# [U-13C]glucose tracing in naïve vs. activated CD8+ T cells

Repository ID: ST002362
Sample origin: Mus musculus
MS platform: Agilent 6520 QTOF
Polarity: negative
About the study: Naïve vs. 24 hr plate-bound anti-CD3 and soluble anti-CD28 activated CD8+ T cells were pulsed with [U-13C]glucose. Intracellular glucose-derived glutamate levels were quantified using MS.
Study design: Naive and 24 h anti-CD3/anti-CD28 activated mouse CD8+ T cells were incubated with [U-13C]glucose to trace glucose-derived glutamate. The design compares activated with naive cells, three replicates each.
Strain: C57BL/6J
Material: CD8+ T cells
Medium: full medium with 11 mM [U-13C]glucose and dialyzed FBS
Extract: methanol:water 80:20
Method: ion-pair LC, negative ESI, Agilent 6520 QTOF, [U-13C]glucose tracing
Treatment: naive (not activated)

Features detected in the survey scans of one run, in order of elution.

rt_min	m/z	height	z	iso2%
3.54	361.007	2.1e3	-	-
3.54	493.023	1.5e3	-	-
3.54	207.006	1.5e3	-	-
3.54	239.001	1.4e3	-	-
3.54	191.008	1.4e3	-	-
3.55	134.894	2.3e3	-	-
3.55	409.013	1.9e3	-	-
3.55	491.023	1.6e3	-	-
3.55	511.019	1.4e3	-	-
3.55	175.003	1.3e3	-	-
3.55	503.020	1.3e3	-	-
3.55	327.004	2.3e3	-	-
3.55	463.022	1.9e3	-	-
3.55	345.014	1.8e3	-	-
3.55	457.017	1.7e3	-	-
3.55	347.006	1.7e3	-	-
3.55	469.021	1.6e3	-	-
3.55	501.021	1.5e3	-	-
3.55	116.927	1.5e3	-	-
3.55	507.022	1.4e3	-	-
3.55	210.999	1.4e3	-	-
3.55	521.022	1.2e3	-	-
3.55	331.014	2.2e3	-	-
3.55	537.027	1.5e3	1	-
3.55	485.015	1.4e3	-	-
3.55	595.027	1.3e3	-	-
3.56	339.006	2.2e3	1	-
3.56	285.007	2.1e3	-	-
3.56	170.992	2.0e3	-	-
3.56	231.005	1.9e3	-	-
3.56	481.019	1.8e3	-	-
3.56	411.019	1.6e3	-	-
3.56	519.027	1.5e3	-	-
3.56	205.009	1.3e3	-	-
3.56	153.002	1.1e3	-	-
3.56	117.004	3.1e3	-	-
3.56	307.007	2.3e3	-	-
3.56	385.011	2.1e3	-	-
3.56	413.020	2.0e3	-	-
3.56	289.009	1.8e3	-	-
3.56	555.025	1.2e3	-	-
3.57	144.041	2.5e3	-	-
3.57	165.015	2.5e3	-	-
3.57	305.013	2.0e3	-	-
3.57	439.020	1.7e3	1	-
3.57	443.018	1.6e3	-	-
3.57	377.018	1.5e3	-	-
3.57	511.030	1.3e3	-	-
3.57	341.007	2.9e3	-	-
3.57	391.011	2.3e3	-	-
3.57	415.020	2.0e3	-	-
3.57	473.018	1.7e3	-	-
3.57	101.023	1.6e3	-	-
3.57	189.028	1.5e3	-	-
3.57	215.003	1.2e3	-	-
3.57	253.001	2.1e3	-	-
3.57	411.013	1.9e3	-	-
3.57	429.019	1.7e3	-	-
3.57	499.023	1.6e3	-	-
3.57	150.999	1.4e3	-	-
3.58	248.993	3.5e3	-	-
3.58	381.013	2.5e3	-	-
3.58	405.016	2.2e3	-	-
3.58	337.010	2.2e3	-	-
3.58	283.009	2.0e3	-	-
3.58	465.022	1.7e3	-	-
3.58	212.999	1.5e3	-	-
3.58	501.027	1.5e3	-	-
3.58	197.005	1.2e3	-	-
3.58	435.016	2.0e3	-	-
3.58	449.020	2.0e3	-	-
3.58	495.030	1.8e3	-	-
3.58	279.000	1.6e3	-	-
3.58	529.029	1.4e3	-	-
3.58	567.026	1.2e3	-	-
3.58	553.021	1.1e3	-	-
3.59	259.007	3.3e3	-	-
3.59	355.015	2.5e3	-	-
3.59	218.999	2.1e3	-	-
3.59	247.004	2.1e3	-	-
3.59	395.012	1.8e3	-	-
3.59	397.012	1.6e3	-	-
3.59	527.030	1.5e3	-	-
3.59	543.027	1.4e3	-	-
3.59	175.006	1.2e3	-	-
3.59	295.019	2.4e3	-	-
3.59	197.809	2.2e3	-	-
3.59	223.004	2.0e3	-	-
3.59	329.008	1.9e3	-	-
3.59	469.020	1.8e3	-	-
3.59	255.004	1.8e3	-	-
3.59	447.020	1.5e3	-	-
3.60	387.016	2.3e3	-	-
3.60	451.020	1.9e3	-	-
3.60	513.026	1.7e3	-	-
3.60	469.026	1.6e3	-	-
3.60	186.997	1.3e3	-	-
3.60	264.015	1.1e3	-	-
3.60	269.001	2.6e3	-	-
3.60	415.016	1.5e3	-	-
